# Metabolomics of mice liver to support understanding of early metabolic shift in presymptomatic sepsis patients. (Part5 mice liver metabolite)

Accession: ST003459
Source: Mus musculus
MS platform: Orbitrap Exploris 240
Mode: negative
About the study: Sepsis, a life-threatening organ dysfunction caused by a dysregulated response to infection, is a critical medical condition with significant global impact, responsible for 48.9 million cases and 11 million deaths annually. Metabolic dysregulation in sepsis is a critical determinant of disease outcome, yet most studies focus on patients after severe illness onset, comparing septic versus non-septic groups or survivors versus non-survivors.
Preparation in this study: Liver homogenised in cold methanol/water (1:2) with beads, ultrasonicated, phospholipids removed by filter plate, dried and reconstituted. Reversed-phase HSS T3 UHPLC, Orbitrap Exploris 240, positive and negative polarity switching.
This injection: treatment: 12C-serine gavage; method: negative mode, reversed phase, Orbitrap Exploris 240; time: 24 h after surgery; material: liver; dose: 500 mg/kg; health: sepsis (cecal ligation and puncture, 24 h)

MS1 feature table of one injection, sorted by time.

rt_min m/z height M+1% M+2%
6.75 158.082 4.3e4 - -
6.75 300.136 4.0e4 - -
6.77 357.128 2.6e5 - -
6.77 320.162 1.0e5 - -
6.77 403.028 7.0e4 - -
6.77 215.093 5.1e4 - -
6.77 687.350 4.8e4 - -
6.77 413.241 4.4e4 - -
6.77 659.363 4.0e4 - -
6.78 412.049 2.5e5 23 -
6.78 391.149 2.0e5 - -
6.78 690.800 1.6e5 59 -
6.78 377.081 1.4e5 - -
6.78 360.193 1.4e5 - -
6.78 345.143 1.2e5 - -
6.78 784.439 9.9e4 - -
6.78 307.130 9.8e4 - -
6.78 372.214 9.3e4 - -
6.78 367.052 8.4e4 - -
6.78 379.081 8.1e4 - -
6.78 413.131 8.0e4 - -
6.78 112.988 7.2e4 - -
6.78 624.373 7.2e4 - -
6.78 402.021 6.1e4 - -
6.78 732.361 5.7e4 - -
6.78 521.181 5.5e4 - -
6.79 822.484 2.2e5 90 -
6.79 159.066 1.2e5 - -
6.79 115.076 8.7e4 - -
6.79 472.242 8.6e4 - -
6.79 677.424 5.5e4 - -
6.79 903.470 5.2e4 - -
6.79 168.989 4.0e4 - -
6.80 496.209 2.8e5 - -
6.80 471.186 1.6e5 - -
6.80 492.196 1.5e5 21 -
6.80 766.413 1.2e5 64 -
6.80 314.172 1.1e5 - -
6.80 344.219 9.3e4 - -
6.80 780.888 5.5e4 - -
